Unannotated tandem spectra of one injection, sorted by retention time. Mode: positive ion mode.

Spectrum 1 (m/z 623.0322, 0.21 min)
strong (>30%): 540.0072 623.0338
medium (5-30%): 125.9894 287.9459 289.9393 311.9470 331.9507 333.9525 351.9677 353.9557 391.9749 393.9708 413.9854 415.9719 455.9861 475.9992 476.9939 477.9920 541.0057 558.0203 559.0099
weak (<5%): 478.9688

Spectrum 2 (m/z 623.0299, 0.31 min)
strong (>30%): 477.9912 540.0064 558.0160 623.0317
medium (5-30%): 103.0054 116.8534 252.9333 269.9324 287.9498 331.9520 349.9590 351.9579 391.9655 393.9754 415.9743 455.9868 475.9889 478.9916 541.0087
weak (<5%): 289.9333 559.0228

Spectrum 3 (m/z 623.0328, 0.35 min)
strong (>30%): 477.9891 540.0048 558.0134 623.0312
medium (5-30%): 125.9903 136.0613 268.1084 289.9409 331.9475 351.9667 353.9533 373.9624 391.9749 393.9751 395.9656 413.9774 415.9741 455.9867 475.9901 493.9989 541.0122
weak (<5%): 416.9699

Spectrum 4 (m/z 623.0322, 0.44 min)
strong (>30%): 540.0038 558.0151 623.0309
medium (5-30%): 125.9907 289.9424 291.9383 329.9557 331.9513 351.9568 353.9548 393.9717 413.9757 415.9707 455.9872 457.9786 475.9940 477.9864 541.0013 542.0211
weak (<5%): 243.9335 352.9436 414.9590

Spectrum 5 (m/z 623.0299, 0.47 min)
strong (>30%): 477.9899 540.0065 558.0141 623.0304
medium (5-30%): 125.9914 269.9400 290.9261 331.9505 351.9617 353.9603 373.9702 393.9733 413.9787 415.9709 455.9835 475.9906 541.0124
weak (<5%): 127.9855 311.9452 395.9613 457.9772

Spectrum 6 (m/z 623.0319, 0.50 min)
strong (>30%): 540.0057 558.0168 623.0320
medium (5-30%): 311.9463 331.9552 351.9560 353.9589 393.9698 395.9676 413.9773 415.9742 455.9911 475.9949 477.9865 541.0048
weak (<5%): 289.9393 309.9538 310.9940 329.9643 352.9584 394.9755 411.9871

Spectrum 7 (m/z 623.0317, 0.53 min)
strong (>30%): 477.9886 540.0067 623.0340
medium (5-30%): 269.9383 331.9522 351.9631 353.9527 391.9756 393.9695 413.9736 415.9665 455.9827 475.9948 541.0083 558.0150
weak (<5%): 311.9503 320.9826 373.9643 395.9618 411.9788 414.9650 559.0186

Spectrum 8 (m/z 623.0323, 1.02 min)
strong (>30%): 540.0068 623.0340
medium (5-30%): 125.9899 269.9388 290.9265 329.9574 331.9540 351.9622 373.9642 393.9617 411.9828 413.9789 415.9700 455.9913 457.9803 475.9988 477.9828 478.9921 541.0112 558.0175
weak (<5%): 267.9386 349.9684

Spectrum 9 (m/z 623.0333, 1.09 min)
strong (>30%): 540.0046 558.0156 623.0328
medium (5-30%): 290.9258 393.9710 413.9715 415.9735 455.9828 475.9919 477.9862 478.9742 541.0101 559.0192
weak (<5%): 289.9399 309.9502 311.9472 329.9570 331.9524 351.9567 371.9676 373.9637 457.9908

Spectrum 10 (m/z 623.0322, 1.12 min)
strong (>30%): 477.9886 540.0046 558.0178 623.0311
medium (5-30%): 331.9564 351.9519 353.9626 373.9664 393.9663 413.9767 415.9756 455.9866 475.9913 541.0092 559.0226 602.0173
weak (<5%): 125.9922 269.9354 311.9449 391.9778 395.9732 457.9883

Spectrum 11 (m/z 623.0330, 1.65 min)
strong (>30%): 477.9851 540.0069 623.0309
medium (5-30%): 125.9905 269.9340 289.9383 331.9553 351.9593 373.9625 393.9710 413.9721 415.9707 455.9897 457.9871 475.9939 541.0099 558.0143

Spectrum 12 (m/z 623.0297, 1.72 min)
strong (>30%): 540.0034 558.0148 623.0313
medium (5-30%): 287.9474 289.9434 329.9583 331.9517 353.9535 393.9655 413.9782 415.9718 455.9879 475.9929 477.9851 541.0110
weak (<5%): 351.9624 457.9883 559.0201

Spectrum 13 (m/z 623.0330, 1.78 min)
strong (>30%): 477.9890 540.0048 558.0162 623.0319
medium (5-30%): 289.9397 311.9455 329.9550 331.9558 351.9581 393.9701 413.9772 415.9702 455.9870 457.9833 475.9943 541.0070
weak (<5%): 268.9937 290.9242 353.9584 478.9926

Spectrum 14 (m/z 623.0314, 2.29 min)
strong (>30%): 477.9935 540.0051 558.0205 623.0318
medium (5-30%): 269.9410 289.9464 331.9489 393.9669 395.9634 413.9782 415.9741 455.9861 475.9908 541.0071 559.0104
weak (<5%): 351.9524 496.0110

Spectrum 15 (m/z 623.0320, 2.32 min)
strong (>30%): 540.0041 623.0341
medium (5-30%): 247.9319 287.9491 329.9590 351.9637 393.9716 413.9758 415.9704 455.9876 457.9697 475.9953 477.9887 541.0088 558.0195
weak (<5%): 478.9903 494.0005

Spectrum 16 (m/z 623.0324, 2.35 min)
strong (>30%): 477.9867 540.0078 623.0319
medium (5-30%): 267.9406 331.9565 349.9648 351.9589 353.9541 373.9632 393.9721 413.9778 415.9689 455.9851 457.9886 475.9915 541.0051 558.0155
weak (<5%): 288.9314 290.9277 292.9225 456.9898 542.0181

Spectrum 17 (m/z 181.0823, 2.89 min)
strong (>30%): 92.0479 120.0435
medium (5-30%): 81.0704 91.0524 97.9687 107.0486 121.0459 123.0791
weak (<5%): 95.0858 108.0525 113.9624 124.0838 162.0528

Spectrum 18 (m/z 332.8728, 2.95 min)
strong (>30%): 121.0638
medium (5-30%): 95.0480 97.0638 122.0679 123.1180 133.0640 143.0933 159.0638 161.0585 179.0679 184.1298 202.1066 216.1241
weak (<5%): 93.0697 103.0526 105.0363 107.0508 123.0437 145.0486 149.0581 217.1243 299.0889

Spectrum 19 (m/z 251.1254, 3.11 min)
strong (>30%): 177.0537 205.0480 233.0804
medium (5-30%): 159.0785 177.0908 178.0559 187.0746 190.0613 205.0855 206.0523 234.0839
weak (<5%): 116.0604 121.0633 144.0548 145.0615 147.0435 149.0574 161.0599 162.0676

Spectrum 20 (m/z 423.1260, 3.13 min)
strong (>30%): 177.0536 195.0647 319.0786
medium (5-30%): 149.0573 196.0671 199.0371 217.0468 255.0437 303.0836 320.0853 423.1244
weak (<5%): 197.0698 237.1046 269.0331 337.0905

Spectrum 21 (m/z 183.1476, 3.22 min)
strong (>30%): 72.0798
medium (5-30%): 73.0846 95.0529 113.9636 123.0789
weak (<5%): 91.0507 93.0690 97.9672 158.9728 161.0431

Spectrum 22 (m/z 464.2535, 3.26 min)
strong (>30%): 464.2544
medium (5-30%): 267.1175 281.1089 419.2347 462.2386
weak (<5%): 119.0802 131.0851 203.1045 256.1235 265.1017 266.1082 279.1161 279.1588 285.0385 291.1219 295.1154 436.2637 437.2624

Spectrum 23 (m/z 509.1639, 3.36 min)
strong (>30%): 195.0647 217.0466 405.1174 406.1221
medium (5-30%): 137.0594 177.0527 199.0355 209.0789 211.0580 223.0930 229.0677 231.0672 237.1020 267.1226 269.1383 279.0849 281.1374 295.1136 295.1568 301.0667 303.0859 509.1598

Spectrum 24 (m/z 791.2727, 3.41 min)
strong (>30%): 303.0832 407.1309
medium (5-30%): 195.0638 217.0454 304.0875 408.1352 413.0768
weak (<5%): 321.0877 339.0923 409.1396

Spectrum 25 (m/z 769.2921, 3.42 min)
strong (>30%): 195.0642
medium (5-30%): 177.0541 196.0653 281.1011 303.0831 385.1447 407.1310
weak (<5%): 137.0538 186.0766 217.0449 383.1772 387.1617 408.1304

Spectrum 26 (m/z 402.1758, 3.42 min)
strong (>30%): 177.0525 195.0648
medium (5-30%): 149.0576 167.0706 178.0568 196.0680 255.1185 281.1010
weak (<5%): 121.0989 123.0386 123.0804 169.0859 198.0829

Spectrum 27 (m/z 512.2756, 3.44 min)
strong (>30%): 435.2276 495.2487 512.2752
medium (5-30%): 206.1171 436.2304 452.2530 477.2392 496.2524
weak (<5%): 158.0803 192.1375 437.2324

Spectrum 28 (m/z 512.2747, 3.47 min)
strong (>30%): 435.2273 436.2325 495.2477 512.2745
medium (5-30%): 206.1167 265.1025 267.1170 281.0961 281.1483 452.2554 477.2406 496.2505
weak (<5%): 197.0753 237.1041 251.1281 253.1379 279.1204 283.1490 417.2085 437.2311 497.2537 510.2878

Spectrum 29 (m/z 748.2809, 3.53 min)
strong (>30%): 138.0536 168.0640 186.0749 204.0857 235.0741 263.0698
medium (5-30%): 126.0537 139.0566 144.0640 187.0784 205.0896 207.0791 236.0773 264.0733
weak (<5%): 169.0674 179.0831 219.0798

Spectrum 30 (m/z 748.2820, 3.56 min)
strong (>30%): 138.0536 144.0641 168.0641 186.0748 204.0851 235.0749 263.0706
medium (5-30%): 126.0530 169.0704 205.0900 207.0790 236.0789 264.0746
weak (<5%): 139.0583 179.0824 197.0767 219.0794

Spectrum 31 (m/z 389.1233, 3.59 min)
strong (>30%): 275.0546 286.0461 290.0416 303.0495 304.0559 305.0653
medium (5-30%): 232.0353 259.0583 260.0334 261.0349 276.0577 285.0392 286.0803 287.0512 289.0315 291.0450 301.1077 306.0691 329.1038 330.1068 371.1113
weak (<5%): 314.0788

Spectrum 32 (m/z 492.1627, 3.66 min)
strong (>30%): 195.0641 226.0690 285.0724 389.1214 492.1619
medium (5-30%): 123.0789 138.0528 177.0531 196.0682 199.0376 213.0723 217.0460 219.0632 286.0750 289.0833 290.0900 303.0821 390.1241
weak (<5%): 127.0371 149.0570 151.0741 249.1061

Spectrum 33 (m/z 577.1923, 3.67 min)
strong (>30%): 193.0490 195.0654 211.0584
medium (5-30%): 115.0739 137.0572 149.0570 165.0520 169.0850 177.0557 181.0849 193.0802 195.1004 196.0673 209.0811 212.0615 253.1453 255.1154 271.1146 281.1052 297.0970 323.1383 329.1554

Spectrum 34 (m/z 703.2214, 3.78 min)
strong (>30%): 303.0844 319.0786 407.1313 599.1748 703.2220
medium (5-30%): 195.0637 217.0464 285.0723 304.0865 320.0832 408.1353 413.0814 423.1268 509.1647 600.1786
weak (<5%): 177.0526 196.0689 229.0666 321.0902 405.1137 409.1384

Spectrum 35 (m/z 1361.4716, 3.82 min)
strong (>30%): 195.0641 281.1015
medium (5-30%): 177.0536 196.0672 282.1046 367.1387 561.1976 562.2012

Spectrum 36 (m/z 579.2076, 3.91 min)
strong (>30%): 195.0644
medium (5-30%): 177.0539 196.0669 281.1016 389.1202
weak (<5%): 149.0582 167.0700

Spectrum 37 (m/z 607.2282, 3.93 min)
strong (>30%): 427.1651 429.1695 607.2290
medium (5-30%): 139.1110 199.0142 201.0125 201.0345 203.0518 220.9968 428.1671 430.1794 431.1789 461.1404 503.1505
weak (<5%): 222.9935 447.1543 463.1351 479.1533 505.1494

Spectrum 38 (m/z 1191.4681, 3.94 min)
strong (>30%): 607.2288 609.2272
medium (5-30%): 427.1656 608.2323 610.2296
weak (<5%): 139.1106 405.1848 407.1801 429.1747

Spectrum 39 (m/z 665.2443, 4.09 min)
strong (>30%): 195.0640
medium (5-30%): 177.0535 196.0677 281.0994
weak (<5%): 149.0600 167.0688 365.1260

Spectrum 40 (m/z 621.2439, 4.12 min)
strong (>30%): 217.0676 427.1652 429.1691 621.2443
medium (5-30%): 139.1107 199.0154 201.0120 215.0527 220.9967 428.1673 430.1758 431.1783 461.1422 540.0045
weak (<5%): 97.0645 389.1681 393.9706 407.1794 477.9892 503.1480 517.1661

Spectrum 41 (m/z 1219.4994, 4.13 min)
strong (>30%): 621.2445 622.2476 623.2431
medium (5-30%): 405.1825 427.1650 429.1755 624.2463
weak (<5%): 407.1808

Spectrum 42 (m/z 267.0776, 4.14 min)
strong (>30%): 196.9992 199.0147
medium (5-30%): 123.0783 161.0604 198.0009 200.0170 201.0106 209.0817
weak (<5%): 121.1010 145.1010 149.0981 161.1327 164.8363 166.9986 180.9995 185.0018

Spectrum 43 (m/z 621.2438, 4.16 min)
strong (>30%): 217.0689 427.1654 429.1710 540.0038 621.2454
medium (5-30%): 165.0518 184.1662 201.0126 215.0515 220.9989 281.1398 311.1461 331.9548 389.1208 393.9736 413.9766 415.9701 428.1683 430.1667 475.9972 477.9865 558.0128

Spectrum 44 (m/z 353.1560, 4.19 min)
strong (>30%): 327.0858
medium (5-30%): 286.0442 299.0546 301.0707 313.0703 315.0866 342.1085 353.1554
weak (<5%): 300.0653 325.1048

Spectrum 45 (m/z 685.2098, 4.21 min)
strong (>30%): 405.1151 685.2105
medium (5-30%): 195.0639 217.0461 229.0679 285.0723 301.0672 303.0831 387.1048 406.1177 423.1253 491.1517
weak (<5%): 177.0536 304.0860 388.1077 407.1228 479.1316 509.1637

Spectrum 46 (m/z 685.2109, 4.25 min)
strong (>30%): 405.1151 685.2110
medium (5-30%): 195.0644 217.0459 229.0685 285.0730 301.0657 303.0848 304.0859 387.1048 406.1185 491.1517 509.1665
weak (<5%): 123.0418 181.0828 321.0961 388.1072 407.1219 423.1254 479.1276 492.1523

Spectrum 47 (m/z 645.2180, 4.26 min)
strong (>30%): 195.0649
medium (5-30%): 123.0399 177.0543 181.0816 183.0613 196.0690 329.1561
weak (<5%): 123.0793 137.0562 193.1187 195.0975 198.0802 207.0961 209.0819 223.0921 237.1057 253.1094 255.1186 269.1369 281.0972 313.1660

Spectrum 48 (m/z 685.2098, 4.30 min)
strong (>30%): 303.0830 387.1049 405.1152 685.2113
medium (5-30%): 195.0643 217.0460 229.0667 285.0732 301.0680 304.0856 388.1070 406.1185 407.1247 423.1251 491.1526
weak (<5%): 196.0677 199.0353 211.0573 321.0917 492.1567 509.1626 581.1636

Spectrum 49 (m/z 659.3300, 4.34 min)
strong (>30%): 195.0641
medium (5-30%): 144.0438 177.0531
weak (<5%): 137.0557 149.0576 196.0673 209.0793 281.0988

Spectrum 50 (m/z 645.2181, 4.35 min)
strong (>30%): 177.0524 195.0637
medium (5-30%): 123.0403 123.0788 137.0554 149.0590 165.0492 167.0687 179.0662 181.0838 183.0999 193.0828 195.0992 196.0699 197.0781 209.0764 211.0905 237.1111 253.1024 255.1188 295.1523 367.2011

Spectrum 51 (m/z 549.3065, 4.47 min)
strong (>30%): 165.0535
medium (5-30%): 137.0577 166.0569 177.1623 199.0139 313.1065 345.2417 355.2256 357.0977 373.2374
weak (<5%): 121.1013 135.1159 191.1788 205.0884 221.1883 257.0446 358.1024

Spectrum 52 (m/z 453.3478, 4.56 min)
strong (>30%): 453.3479
medium (5-30%): 187.1203 212.1289 355.2378
weak (<5%): 121.0610 121.1020 123.0413 123.0828 137.0551 137.0966 197.0803 199.0138 209.0780 223.0964 227.1496 265.1046 267.1184 269.2010 283.2156 297.2259 307.1518 356.2437

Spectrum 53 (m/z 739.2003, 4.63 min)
strong (>30%): 363.0838 381.0947
medium (5-30%): 364.0872 382.0980

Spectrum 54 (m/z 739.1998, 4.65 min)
strong (>30%): 363.0830 381.0934
medium (5-30%): 364.0864 373.1257 382.0967

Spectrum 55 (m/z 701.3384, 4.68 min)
strong (>30%): 144.0439 207.1721 224.1997 225.1883 269.0904 306.1092 308.2194 313.0843 701.3409
medium (5-30%): 123.0404 195.0969 209.0768 223.0883 251.0796 261.0858 277.0619 284.2221 288.0976 311.1435 396.2433 501.2752 657.3473

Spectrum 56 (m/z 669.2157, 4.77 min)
strong (>30%): 285.0730 371.1096 389.1209 669.2166
medium (5-30%): 195.0621 213.0728 217.0462 286.0754 303.0836 372.1139 390.1240 407.1316 475.1586 479.1319 493.1692 565.1691
weak (<5%): 177.0536 304.0868 321.0938 408.1359 476.1630 651.2047

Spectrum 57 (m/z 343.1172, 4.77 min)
strong (>30%): 287.0545 343.1175
medium (5-30%): 259.0598 288.0582 301.0705
weak (<5%): 213.0531 233.0432 275.0543 302.0737

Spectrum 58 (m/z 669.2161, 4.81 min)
strong (>30%): 285.0735 303.0835 371.1100 389.1203 669.2156
medium (5-30%): 123.0421 137.0551 195.0600 197.0802 213.0725 217.0464 237.1085 286.0768 304.0883 312.1890 343.1152 372.1142 390.1228 407.1322 475.1577 493.1686 651.1969

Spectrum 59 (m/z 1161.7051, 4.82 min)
strong (>30%): 581.3065 666.3616 667.3619 779.4510 864.5010 865.5001 963.5682
medium (5-30%): 268.1664 343.1197 353.2177 425.2152 438.2722 496.2550 497.2601 582.3097 668.3641 780.4473 866.5138 964.5713 965.5786 1076.6534 1161.7081

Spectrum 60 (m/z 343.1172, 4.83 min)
strong (>30%): 287.0542 343.1176
medium (5-30%): 259.0590 288.0583 301.0701
weak (<5%): 213.0533 233.0436 275.0554 302.0739 313.0688

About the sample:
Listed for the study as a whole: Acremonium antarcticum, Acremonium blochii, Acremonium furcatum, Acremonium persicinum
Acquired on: impact HD
Preparation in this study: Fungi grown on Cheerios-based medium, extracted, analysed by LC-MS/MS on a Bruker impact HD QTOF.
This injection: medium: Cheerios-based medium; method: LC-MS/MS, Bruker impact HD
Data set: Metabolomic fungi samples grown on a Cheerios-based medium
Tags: Metabolomic, fungi, Microbes, Cheerios
MassIVE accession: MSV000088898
